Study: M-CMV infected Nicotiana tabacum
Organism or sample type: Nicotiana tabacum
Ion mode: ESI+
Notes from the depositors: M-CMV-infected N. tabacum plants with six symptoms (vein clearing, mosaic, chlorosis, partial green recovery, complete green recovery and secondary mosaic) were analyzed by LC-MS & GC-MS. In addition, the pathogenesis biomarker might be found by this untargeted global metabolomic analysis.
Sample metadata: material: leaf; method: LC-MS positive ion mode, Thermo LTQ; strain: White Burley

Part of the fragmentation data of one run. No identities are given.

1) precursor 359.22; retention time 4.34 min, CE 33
312.32	9
313.33	100
314.33	5
316.34	4
317.29	24
318.30	2
341.25	2

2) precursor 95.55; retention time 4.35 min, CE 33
67.91	1
95.85	100

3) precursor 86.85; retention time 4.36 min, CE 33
68.99	1
86.87	100

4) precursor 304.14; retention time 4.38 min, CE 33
111.07	2
177.04	4
199.05	20
216.18	1
234.01	5
257.21	1
259.27	2
267.33	1
269.27	1
271.15	1
272.20	1
275.34	1
285.21	6
286.05	6
286.91	100

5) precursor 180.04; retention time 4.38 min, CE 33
121.00	1
123.06	2
132.03	28
133.02	100
133.97	70
135.06	10
137.05	2
145.12	1
146.94	3
147.99	3
149.11	1
151.18	6
152.04	2
160.96	12
162.86	81
163.97	1
180.18	3

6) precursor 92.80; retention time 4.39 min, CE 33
60.96	13
74.81	1
93.02	100

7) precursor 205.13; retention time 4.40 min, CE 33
149.04	6
159.18	1
169.09	11
170.05	25
172.11	1
172.88	2
173.99	1
186.07	47
187.06	100
188.05	5

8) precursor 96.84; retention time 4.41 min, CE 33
95.91	100
96.83	74

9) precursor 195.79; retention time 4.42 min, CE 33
132.96	1
133.97	3
135.06	3
149.03	2
150.04	1
163.18	49
163.99	100
167.18	2
177.10	10
177.98	8
179.09	4
180.61	1
181.61	6

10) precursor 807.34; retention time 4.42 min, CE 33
448.43	1
460.50	1
490.43	2
492.43	3
522.46	6
595.57	1
613.38	39
645.31	100
652.36	4
684.45	20
757.47	1
775.51	50

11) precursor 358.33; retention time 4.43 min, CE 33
194.17	1
208.22	2
222.27	4
236.12	3
237.19	27
238.26	5
251.20	13
252.22	3
270.33	2
313.33	4
314.34	7
315.36	3
328.32	2
339.24	2
340.26	1
341.09	2
342.30	100
343.30	78
344.36	15
358.44	3

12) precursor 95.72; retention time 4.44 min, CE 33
94.91	40
95.87	100

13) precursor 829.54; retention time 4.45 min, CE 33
753.54	2
797.58	100
798.53	34

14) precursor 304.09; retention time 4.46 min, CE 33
111.03	2
199.05	18
267.25	1
269.29	1
271.16	1
275.32	1
285.24	8
286.83	100

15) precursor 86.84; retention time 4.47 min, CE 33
57.07	1
68.97	1
86.81	100

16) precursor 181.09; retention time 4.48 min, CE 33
131.98	7
133.03	70
133.97	100
134.94	22
136.04	1
147.92	1
148.94	7
151.96	1
161.12	3
162.02	4
163.03	43
164.07	3

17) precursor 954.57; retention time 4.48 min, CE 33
385.31	1
595.39	1
607.34	1
611.42	1
627.48	9
628.49	1
637.51	1
638.65	1
639.57	12
668.64	1
669.49	9
760.34	9
761.57	2
774.57	2
791.72	15
792.53	100
793.50	11
831.50	12
921.89	1
922.56	8
923.68	3

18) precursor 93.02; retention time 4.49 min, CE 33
60.86	97
74.94	2
92.84	100

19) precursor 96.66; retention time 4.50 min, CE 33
95.90	100
96.87	70

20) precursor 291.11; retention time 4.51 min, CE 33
94.93	1
108.87	2
121.07	1
123.02	1
137.01	3
148.95	1
151.07	1
167.11	100
171.16	1
179.10	2
189.22	1
196.99	7
207.12	3
213.09	2
215.22	1
217.15	1
227.17	1
228.29	2
231.21	2
233.14	26
244.11	2
245.01	4
255.23	3
259.24	2
263.19	1
272.49	10
273.23	17
274.29	4

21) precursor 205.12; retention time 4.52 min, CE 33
86.93	1
149.06	8
159.04	1
168.95	10
170.05	31
172.18	2
172.85	3
174.06	2
186.07	49
187.03	100
187.84	7

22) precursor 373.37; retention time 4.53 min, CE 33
236.22	3
251.17	18
252.22	4
284.33	1
327.37	2
328.38	6
329.39	3
354.64	1
356.37	100
357.37	54
358.31	12

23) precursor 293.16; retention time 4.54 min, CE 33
211.24	2
219.22	4
229.22	16
247.11	100
257.06	4
275.36	10

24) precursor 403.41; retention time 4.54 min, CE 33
190.15	19
191.14	2
208.02	6
216.13	9
217.06	1
233.59	10
234.23	65
235.19	10
313.16	21
314.29	5
338.62	1
339.38	4
340.36	2
356.17	7
357.28	70
358.26	18
359.20	28
360.33	4
384.40	19
385.29	100
386.25	24

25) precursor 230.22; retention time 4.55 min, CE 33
211.33	2
212.19	100
213.21	2

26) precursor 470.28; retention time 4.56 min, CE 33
453.36	100

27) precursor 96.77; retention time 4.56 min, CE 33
68.91	1
96.87	100

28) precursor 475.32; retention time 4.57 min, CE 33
289.43	10
306.47	6
309.39	7
313.28	13
315.37	5
329.16	10
331.67	6
332.32	6
347.33	27
348.35	21
384.35	13
385.26	7
390.55	5
394.45	9
405.37	10
412.06	8
428.18	11
429.24	10
431.41	41
432.23	18
439.32	17
442.55	8
444.25	20
445.76	6
454.75	11
456.43	11
457.48	100
458.34	56

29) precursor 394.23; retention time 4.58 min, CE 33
191.21	12
209.14	94
377.12	100

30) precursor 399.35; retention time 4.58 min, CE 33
142.22	1
172.99	1
196.06	2
197.08	2
198.17	100
199.15	14
200.23	4
237.24	2
265.40	1
272.28	9
273.31	2
275.31	1
293.29	18
294.37	3
309.37	3
310.28	2
325.32	1
339.27	7
340.53	3
354.53	1
355.29	3
362.80	4
363.66	3
364.80	1
367.39	1
380.57	14
381.38	16
382.22	3

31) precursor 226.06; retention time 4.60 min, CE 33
207.05	1
209.06	100

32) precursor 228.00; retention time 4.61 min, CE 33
210.14	100
211.27	2

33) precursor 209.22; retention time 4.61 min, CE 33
132.92	29
133.97	100
135.03	60
136.01	10

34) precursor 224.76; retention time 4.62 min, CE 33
104.89	28
120.92	13
133.95	13
140.18	15
146.22	35
146.99	17
148.19	16
151.18	20
161.14	50
165.01	22
167.94	23
169.03	49
177.01	15
177.95	23
179.15	53
180.24	18
181.09	13
183.13	82
189.17	18
192.94	31
196.33	74
197.12	55
206.13	21
206.99	100
208.10	51
209.20	46
209.93	24
211.08	19

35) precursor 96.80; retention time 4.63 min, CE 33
68.93	1
96.90	100

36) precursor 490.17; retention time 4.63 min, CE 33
473.29	100

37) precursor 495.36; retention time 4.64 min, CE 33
230.39	6
244.28	6
255.29	20
299.39	9
301.32	7
327.32	57
328.35	18
345.15	7
373.29	7
404.52	6
419.91	8
421.46	9
436.24	11
448.20	7
449.77	7
450.51	12
451.39	12
452.41	8
458.79	11
459.59	9
462.15	11
463.19	17
466.22	7
476.43	40
477.49	100
478.40	34
479.19	6
495.00	7

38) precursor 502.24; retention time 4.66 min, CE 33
157.18	3
163.20	2
171.09	3
173.14	4
185.19	4
187.15	4
189.20	3
191.07	5
199.22	5
203.26	6
213.18	7
221.17	4
227.21	5
229.31	5
231.08	3
243.27	3
259.18	12
269.23	90
287.27	100
304.15	3
305.29	5
395.35	4
413.39	6
431.41	21
449.34	49
466.23	3
467.32	3
484.06	24

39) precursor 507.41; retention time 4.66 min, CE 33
201.17	14
203.01	100
204.21	6
309.37	3
310.31	1
327.35	54
328.38	15
329.31	38
330.35	6
345.46	1
448.54	2
461.23	1
462.34	1
471.44	2
474.23	3
475.44	3
488.83	5
489.57	7
490.53	5

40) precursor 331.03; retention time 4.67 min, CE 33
122.08	4
134.15	3
135.10	3
209.11	3
223.32	2
225.53	3
229.13	2
245.17	2
253.06	5
257.38	10
263.18	3
267.21	13
268.50	2
271.46	3
277.43	3
281.26	4
284.22	9
285.23	22
286.23	3
287.18	4
294.26	5
295.14	17
298.24	13
299.19	8
303.38	12
312.34	30
313.30	100
314.31	26

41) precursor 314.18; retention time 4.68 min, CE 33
132.99	6
134.02	37
135.07	59
191.27	7
192.19	100
193.14	38
194.19	2
254.22	1
281.41	1
282.30	3
295.20	1
296.33	1
297.08	1

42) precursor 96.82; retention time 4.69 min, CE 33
69.01	1
96.87	100

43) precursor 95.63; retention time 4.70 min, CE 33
94.92	47
95.85	100

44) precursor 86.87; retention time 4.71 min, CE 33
59.02	1
68.98	1
86.84	100

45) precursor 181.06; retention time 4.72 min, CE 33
131.96	7
132.97	67
134.03	100
135.00	20
148.08	1
149.01	7
161.06	3
162.37	11
163.09	32
164.12	3

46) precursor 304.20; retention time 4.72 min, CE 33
111.07	2
135.04	1
137.19	1
149.13	1
165.18	1
177.12	1
199.05	18
201.16	1
227.10	2
243.12	1
245.34	1
247.18	1
257.26	1
258.27	2
259.28	1
261.31	1
267.24	2
271.12	1
273.10	1
285.15	10
286.23	16
286.91	100

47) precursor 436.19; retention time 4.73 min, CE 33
360.30	3
377.36	2
391.42	1
401.33	100
403.44	2
417.34	5
419.10	69

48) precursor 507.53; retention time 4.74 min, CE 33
200.93	2
203.07	16
309.38	7
310.37	2
327.36	100
328.41	19
329.39	33
330.43	4
460.45	4
461.54	4
471.45	2
475.46	1
488.80	3
489.45	19
490.56	5

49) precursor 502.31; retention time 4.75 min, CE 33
161.11	2
163.08	3
173.11	3
185.05	2
187.14	2
199.05	3
203.21	4
207.23	4
213.25	2
221.16	4
226.99	2
229.29	6
231.01	2
243.19	5
259.26	5
269.25	27
287.14	100
305.28	15
431.37	5
449.43	13
457.36	2
465.31	3
466.66	5
467.32	4
469.50	2
483.41	5
484.41	8
485.36	7

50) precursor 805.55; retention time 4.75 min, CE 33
299.14	1
325.41	2
357.21	2
458.42	2
478.12	2
487.39	2
490.40	3
519.30	1
611.39	87
612.33	1
642.84	20
643.47	100
737.56	2
745.44	1
755.44	1
772.97	25
773.60	94
774.63	3

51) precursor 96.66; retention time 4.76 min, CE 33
54.95	1
96.96	100
